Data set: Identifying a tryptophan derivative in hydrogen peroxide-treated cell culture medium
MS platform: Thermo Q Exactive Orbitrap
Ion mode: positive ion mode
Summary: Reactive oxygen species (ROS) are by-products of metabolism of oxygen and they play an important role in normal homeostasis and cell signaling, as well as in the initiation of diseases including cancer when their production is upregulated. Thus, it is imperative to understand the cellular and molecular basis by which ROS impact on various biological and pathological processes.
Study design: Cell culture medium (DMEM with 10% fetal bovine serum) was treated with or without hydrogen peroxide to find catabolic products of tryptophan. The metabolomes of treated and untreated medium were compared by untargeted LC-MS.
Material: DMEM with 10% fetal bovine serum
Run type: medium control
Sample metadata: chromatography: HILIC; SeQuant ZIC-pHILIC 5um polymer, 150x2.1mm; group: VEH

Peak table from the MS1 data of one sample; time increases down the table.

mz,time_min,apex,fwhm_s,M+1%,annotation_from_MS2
258.334,10.58,8.4e5,12,-,
170.057,10.58,6.8e5,8,-,
258.109,10.61,9.6e8,13,9,C8H21NO6P+
515.212,10.61,2.1e7,10,15,C16H41N2O12P2+
104.107,10.61,1.3e7,13,4,
336.086,10.61,5.6e6,17,7,
184.073,10.61,4.1e6,15,6,C5H15NO4P+
125.000,10.61,1.4e6,13,-,
259.035,10.61,7.6e5,8,-,
212.175,10.61,7.4e5,19,12,
523.197,10.61,6.0e5,8,-,
86.097,10.61,5.3e5,15,-,
257.808,10.61,3.8e5,13,-,
262.102,10.64,1.1e7,10,18,
362.082,10.64,9.2e6,17,6,
258.033,10.64,8.4e6,12,6,
284.105,10.64,5.1e6,13,7,
537.194,10.64,2.9e6,13,15,C16H40N2NaO12P2+
261.604,10.64,2.6e6,10,-,
526.196,10.64,1.1e6,10,49,
283.109,10.64,1.0e6,13,-,
269.094,10.64,9.3e5,12,25,
397.645,10.64,8.3e5,8,27,
120.041,10.64,7.0e5,17,-,
113.108,10.64,6.2e5,15,-,
305.083,10.64,5.0e5,12,-,
98.985,10.64,4.4e5,8,-,
794.295,10.64,4.2e5,6,-,
405.634,10.64,4.0e5,11,-,
258.411,10.64,3.8e5,17,-,
258.036,10.66,5.8e6,10,9,
361.086,10.66,1.9e6,17,-,
132.104,10.66,1.4e6,7,-,
385.153,10.66,8.6e5,10,-,
258.260,10.66,5.2e5,15,-,
277.083,10.66,5.2e5,13,-,
120.042,10.69,1.2e6,13,-,
120.090,10.69,1.1e6,11,-,
170.165,10.69,9.0e5,21,12,
258.337,10.69,5.4e5,13,-,
120.066,10.72,9.0e7,13,4,
102.055,10.72,1.3e7,13,3,
74.061,10.72,8.6e6,11,2,
125.076,10.72,5.2e6,11,-,
132.049,10.72,3.5e6,5,6,
258.182,10.72,3.0e6,8,-,
332.561,10.72,2.2e6,14,23,
664.115,10.72,1.9e6,14,26,
389.178,10.72,1.7e6,10,16,
296.065,10.72,1.2e6,13,-,
257.883,10.72,1.1e6,17,-,
107.066,10.72,5.4e5,11,-,
280.091,10.74,1.3e7,13,7,
132.104,10.74,4.3e6,7,5,
131.994,10.74,7.2e5,11,-,
123.055,10.74,3.8e5,16,-,
132.077,10.77,3.8e8,12,5,
133.074,10.77,3.7e6,11,-,
114.066,10.77,9.8e5,11,-,
263.145,10.77,4.5e5,10,-,
132.050,10.85,2.6e6,4,-,
134.082,10.87,2.0e7,11,-,
87.074,10.87,1.1e6,10,-,
90.039,10.87,7.3e5,7,6,
234.076,10.87,4.8e5,20,-,
90.055,10.89,6.9e7,13,0,
212.094,10.89,1.2e7,41,-,
94.062,10.89,7.1e6,11,-,
91.059,10.89,3.0e6,13,9,
93.065,10.89,2.3e6,11,-,
90.071,10.92,9.4e5,8,4,
203.052,10.94,1.1e6,14,6,
178.058,10.94,7.5e5,12,5,
90.041,10.94,3.7e5,7,-,
187.069,10.96,6.4e5,12,-,
156.076,10.98,4.5e7,18,6,histidine; C6H9N3O2 [M+H]+
165.088,10.98,4.3e7,18,-,
110.071,10.98,5.7e6,16,4,C5H8N3+
118.079,10.98,5.1e6,15,-,
164.084,10.98,1.7e6,15,-,
164.091,10.98,5.1e5,15,-,
123.040,10.98,4.7e5,43,-,
152.058,10.98,4.1e5,6,-,
90.092,11.01,8.4e5,14,-,
92.037,11.01,4.1e5,31,-,
144.982,11.03,2.3e6,32,-,
88.058,11.05,2.0e7,5,-,
110.027,11.05,1.5e6,5,-,
146.980,11.05,9.3e5,34,-,
174.075,11.08,6.6e6,15,-,
311.100,11.08,2.4e6,13,21,
335.089,11.08,1.2e6,13,6,
190.048,11.08,3.6e5,14,-,
313.107,11.10,9.7e6,13,4,
152.127,11.10,3.9e6,16,-,
308.090,11.10,1.1e6,13,-,
309.093,11.10,7.1e5,14,-,
310.097,11.10,5.9e5,15,-,
146.092,11.12,3.9e6,13,4,
88.073,11.12,6.8e5,11,-,
325.160,11.12,4.3e5,13,-,
152.126,11.15,4.7e6,12,-,
135.038,11.15,3.0e6,15,-,
135.096,11.15,9.3e5,12,-,
88.043,11.15,7.9e5,10,-,
152.093,11.18,5.0e8,16,0,
135.066,11.18,2.6e8,16,0,
88.058,11.18,5.6e7,16,-,
151.090,11.18,1.9e7,16,-,
176.093,11.18,1.2e7,16,2,
134.063,11.18,9.3e6,16,-,
147.076,11.18,5.9e6,15,13,C5H10N2O3 [M+H]+
105.085,11.18,5.4e6,15,-,
150.086,11.18,2.5e6,15,-,
303.178,11.18,1.6e6,13,-,
87.055,11.18,1.4e6,17,-,
363.180,11.18,4.4e5,16,-,
153.090,11.21,3.0e6,16,-,
135.037,11.21,2.9e6,18,-,
135.095,11.21,2.6e6,16,-,
126.022,11.24,2.2e7,11,1,
152.059,11.24,5.3e6,17,-,
130.050,11.24,2.8e6,17,-,
151.990,11.24,1.2e6,14,-,
152.194,11.24,7.9e5,13,-,
88.043,11.24,7.8e5,13,-,
134.981,11.24,6.5e5,16,-,
88.074,11.24,6.0e5,15,-,
86.052,11.24,5.2e5,7,-,
167.048,11.24,4.9e5,11,-,
135.152,11.24,4.7e5,16,-,
158.154,11.24,4.0e5,34,-,
143.048,11.24,3.9e5,11,-,
136.063,11.29,6.2e5,16,-,
331.069,11.31,3.8e5,6,-,
148.060,11.34,1.1e7,11,-,glutamic acid; C5H9NO4 [M+H]+
133.060,11.34,4.8e6,13,-,
154.074,11.34,4.1e6,11,-,
106.069,11.34,3.0e6,13,-,
153.043,11.34,1.1e6,11,-,
131.053,11.34,1.0e6,13,-,
153.112,11.34,9.8e5,11,-,
132.057,11.34,9.0e5,13,-,
84.045,11.34,7.2e5,16,-,
104.062,11.34,6.7e5,13,-,
151.036,11.34,4.0e5,11,-,
153.077,11.36,1.1e8,13,0,
151.070,11.36,3.4e7,13,12,
149.064,11.36,1.0e7,11,-,
150.067,11.36,8.2e6,11,-,
90.055,11.36,3.9e6,13,3,
86.052,11.36,3.1e6,11,-,
85.048,11.36,1.1e6,11,-,
185.030,11.36,5.2e5,23,-,
153.111,11.39,1.2e6,11,-,
184.044,11.39,4.7e5,9,-,
103.059,11.39,3.6e5,11,-,
184.118,11.42,1.3e7,12,6,
184.026,11.42,5.0e6,14,15,
367.014,11.42,4.3e5,11,-,
140.011,11.42,4.3e5,16,-,
184.073,11.45,1.3e9,20,6,
367.138,11.45,9.9e7,19,9,
125.000,11.45,4.5e6,20,-,
185.070,11.45,3.4e6,17,-,
86.097,11.45,3.4e6,20,5,
166.026,11.45,5.1e5,17,-,
184.029,11.48,6.8e6,17,11,
104.107,11.48,9.0e5,19,-,
184.163,11.48,8.6e5,16,-,
367.265,11.48,6.5e5,20,-,
183.936,11.51,3.3e6,8,5,
184.210,11.51,1.2e6,7,-,
183.982,11.51,7.9e5,21,-,
184.254,11.51,6.6e5,19,-,
120.102,11.51,4.9e5,13,-,
183.383,11.51,4.2e5,9,-,
184.767,11.51,3.8e5,14,-,
104.071,11.53,6.5e6,12,4,
550.204,11.53,4.0e6,12,15,
87.045,11.53,1.1e6,12,-,
118.086,11.53,9.3e5,10,-,
263.053,11.53,4.9e5,42,-,
184.119,11.55,9.7e6,16,6,
108.084,11.55,5.1e5,13,-,
183.893,11.55,5.0e5,18,-,
264.047,11.55,4.0e5,41,-,
389.120,11.58,1.7e6,17,10,
86.061,11.58,8.9e5,13,-,
378.123,11.58,4.1e5,18,34,
427.105,11.60,4.4e6,21,10,
206.055,11.60,3.8e6,29,6,
184.164,11.60,4.6e5,8,-,
262.050,11.62,1.3e7,44,-,
263.049,11.62,5.1e5,37,-,
395.160,11.65,1.1e6,30,11,
137.055,11.65,4.8e5,10,-,
91.050,11.65,4.3e5,9,-,
138.058,11.67,4.0e6,10,-,
139.055,11.67,1.6e6,9,-,
136.051,11.67,1.1e6,10,-,
134.045,11.67,8.1e5,10,-,
135.048,11.67,5.0e5,11,-,
98.985,11.72,1.5e6,32,-,
399.128,11.72,9.7e5,11,11,
76.040,11.74,1.7e7,13,2,
216.063,11.74,4.9e6,12,4,
173.021,11.74,1.8e6,12,3,
118.038,11.74,9.4e5,5,-,
79.044,11.74,6.4e5,13,-,
238.044,11.74,4.3e5,10,-,
301.126,11.76,3.1e6,12,8,
184.028,11.79,2.3e6,14,-,
83.061,11.79,1.2e6,45,4,
118.061,11.81,1.0e8,13,0,C3H8N3O2+
119.064,11.81,3.2e6,13,2,
184.118,11.81,2.3e6,4,-,
119.058,11.81,9.4e5,13,-,
329.148,11.81,9.1e5,11,9,
101.035,11.81,4.3e5,13,-,
106.050,11.84,2.4e7,13,3,C3H7NO3 [M+H]+
212.042,11.84,2.9e6,4,-,
88.040,11.84,1.2e6,12,-,C3H6NO2+
110.057,11.86,2.5e6,13,-,
275.052,11.86,5.4e5,13,8,
184.119,11.89,1.5e6,11,-,
212.043,11.91,6.6e6,10,3,
255.146,11.91,4.7e5,15,-,
611.098,11.91,4.5e5,15,-,
156.077,12.09,5.3e6,72,-,histidine; C6H9N3O2 [M+H]+
165.088,12.09,5.1e6,69,-,
399.144,12.09,2.1e6,26,13,
110.072,12.09,6.7e5,73,-,
118.079,12.09,5.5e5,58,-,
192.032,12.23,2.8e6,19,5,C6H10NO4S+
196.039,12.23,2.0e6,18,3,
146.027,12.25,4.3e5,15,5,
146.980,12.30,1.2e6,754,-,
144.982,12.43,2.7e6,767,-,
335.073,12.66,4.1e6,11,8,C9H20O11P+
357.055,12.66,9.1e5,11,7,
106.087,12.68,3.8e6,25,3,
203.052,13.14,6.4e6,19,6,
244.079,13.14,9.1e5,18,7,
198.097,13.14,6.8e5,12,4,
587.098,13.14,5.5e5,14,13,
234.077,13.17,1.4e6,95,5,
203.046,13.50,6.8e5,11,-,
181.064,13.50,4.1e5,11,-,
432.111,13.52,7.7e5,14,5,
436.118,13.52,5.7e5,14,5,
242.641,14.02,4.4e5,16,22,
212.095,14.10,1.5e7,38,7,
171.113,14.10,8.5e5,139,7,
185.076,14.10,3.9e5,30,10,
617.172,14.12,5.7e5,13,-,
311.096,14.15,7.3e6,15,29,
309.591,14.15,3.8e6,15,-,
312.600,14.15,1.4e6,13,-,
312.099,14.18,1.3e7,15,-,
623.191,14.18,8.8e6,13,11,
621.185,14.18,5.1e6,13,27,
310.093,14.18,3.4e6,13,-,
618.175,14.18,2.7e6,13,-,
310.594,14.18,2.5e6,15,-,
619.178,14.18,2.3e6,13,-,
620.182,14.18,1.7e6,13,-,
308.588,14.18,1.0e6,13,-,
313.097,14.18,9.0e5,13,2,
309.089,14.18,8.3e5,13,-,
616.169,14.18,6.7e5,13,-,
313.107,14.36,5.6e5,40,-,
258.109,14.38,1.0e6,6,6,
262.050,14.38,8.0e5,25,-,
152.093,14.38,6.1e5,17,-,
133.028,14.59,7.9e5,12,-,
248.021,14.64,4.3e5,13,-,
74.097,14.66,2.8e6,72,4,
104.107,14.74,2.8e7,22,0,
105.111,14.74,1.7e6,21,2,
142.938,14.79,4.0e5,28,-,
313.107,14.90,5.1e5,29,-,
156.077,14.99,5.1e5,91,4,
165.088,14.99,4.7e5,83,-,
114.092,14.99,4.1e5,754,-,
311.091,15.52,5.5e5,12,3,
104.071,15.61,6.7e5,310,-,
90.092,16.01,4.3e5,35,3,
164.067,17.05,6.7e5,567,8,
133.097,17.42,2.3e6,31,5,
116.071,17.42,1.8e6,31,5,
115.087,17.42,4.2e5,29,4,
161.128,17.97,2.8e6,25,7,C7H17N2O2+
144.102,18.04,6.1e5,24,4,
246.181,18.18,1.1e6,20,8,C11H24N3O3+
100.112,18.30,1.2e6,47,-,
234.077,18.57,7.2e5,281,6,
147.112,19.04,1.2e7,27,7,
84.081,19.04,9.6e5,26,4,
130.086,19.06,3.9e6,27,5,
155.127,19.08,5.3e6,26,-,
137.103,19.08,1.4e6,27,-,
90.095,19.08,6.5e5,26,-,
169.094,19.08,5.8e5,22,2,
139.018,19.86,1.1e6,573,-,
175.118,20.06,2.5e7,32,7,
185.127,20.09,2.9e7,35,0,
184.124,20.09,1.2e6,32,-,
123.040,20.28,1.3e6,577,-,
97.992,20.44,6.1e5,573,-,
141.051,22.22,3.7e5,557,-,
143.039,23.28,5.9e5,219,-,
234.076,23.53,9.7e5,224,-,
128.979,24.35,3.9e5,11,-,
128.980,24.48,2.1e6,11,-,
128.926,24.48,1.3e6,12,-,
128.980,24.55,2.5e6,8,-,
169.980,24.55,6.0e5,34,-,
234.852,24.55,4.4e5,14,-,
212.935,24.62,4.9e6,34,2,
610.864,24.62,4.4e6,29,8,
800.810,24.62,3.4e6,25,11,
442.900,24.62,2.6e6,32,6,
862.810,24.62,1.2e6,23,-,
968.774,24.62,1.1e6,22,18,
747.828,24.62,1.1e6,23,15,
105.043,24.62,9.9e5,28,-,
946.792,24.62,9.7e5,27,15,
696.819,24.62,5.9e5,21,-,
354.894,24.62,5.8e5,29,-,
906.774,24.62,5.7e5,25,-,
915.792,24.62,5.6e5,23,17,
957.783,24.62,4.6e5,22,-,
465.885,24.62,4.0e5,30,46,
274.909,24.65,3.3e7,34,2,
296.917,24.65,1.9e7,34,3,
318.899,24.65,1.9e7,34,3,
526.882,24.65,1.0e7,30,6,
402.881,24.65,9.2e6,30,4,
548.864,24.65,7.1e6,29,7,
486.863,24.65,5.8e6,29,5,
632.846,24.65,5.7e6,28,8,
446.845,24.65,5.7e6,29,5,
424.863,24.65,4.5e6,29,4,
358.917,24.65,4.1e6,34,-,
694.846,24.65,3.8e6,27,9,
252.927,24.65,3.7e6,34,-,
486.837,24.65,2.8e6,28,6,
106.972,24.65,2.6e6,44,-,
128.926,24.65,2.5e6,12,-,
674.837,24.65,1.6e6,25,12,
592.827,24.65,1.5e6,25,8,
758.819,24.65,1.4e6,25,15,
738.810,24.65,1.3e6,25,-,
530.827,24.65,1.3e6,27,8,
676.810,24.65,1.2e6,25,8,
842.801,24.65,1.1e6,23,16,
621.855,24.65,1.1e6,29,-,
614.809,24.65,9.7e5,25,7,
789.819,24.65,8.9e5,23,-,
601.846,24.65,8.7e5,25,-,
685.828,24.65,8.6e5,25,15,
769.810,24.65,8.3e5,23,14,
926.783,24.65,8.0e5,23,17,
636.791,24.65,7.7e5,25,10,
822.792,24.65,7.4e5,25,-,
698.791,24.65,7.2e5,23,-,
358.891,24.65,7.2e5,28,-,
831.810,24.65,6.5e5,25,14,
782.774,24.65,4.1e5,23,-,
128.980,24.69,2.8e6,18,-,
552.809,24.69,2.2e6,25,6,
508.845,24.69,1.7e6,29,8,
727.819,24.69,8.1e5,23,20,
420.866,24.69,7.7e5,27,-,
658.773,24.69,7.1e5,23,9,
895.783,24.69,6.3e5,22,13,
853.792,24.69,5.9e5,25,20,
234.982,24.69,5.1e5,27,-,
168.985,24.69,4.8e5,27,-,
612.836,24.69,4.4e5,25,20,
780.801,24.69,4.4e5,22,17,
128.953,24.72,2.2e8,39,1,
234.917,24.72,5.5e7,35,2,
168.945,24.72,4.4e7,39,1,
340.881,24.72,1.5e7,30,3,
380.873,24.72,8.5e6,29,4,
464.882,24.72,7.5e6,30,-,
716.828,24.72,4.6e6,27,-,
208.938,24.72,4.1e6,35,-,
570.846,24.72,3.3e6,28,7,
654.828,24.72,2.4e6,25,11,
314.902,24.72,1.3e6,30,-,
643.837,24.72,8.9e5,25,-,
592.802,24.72,7.1e5,25,11,
811.801,24.72,6.9e5,23,14,
937.774,24.72,5.0e5,22,19,
675.338,24.72,3.9e5,23,-,
760.792,24.72,3.9e5,23,-,
864.783,24.72,3.7e5,18,-,
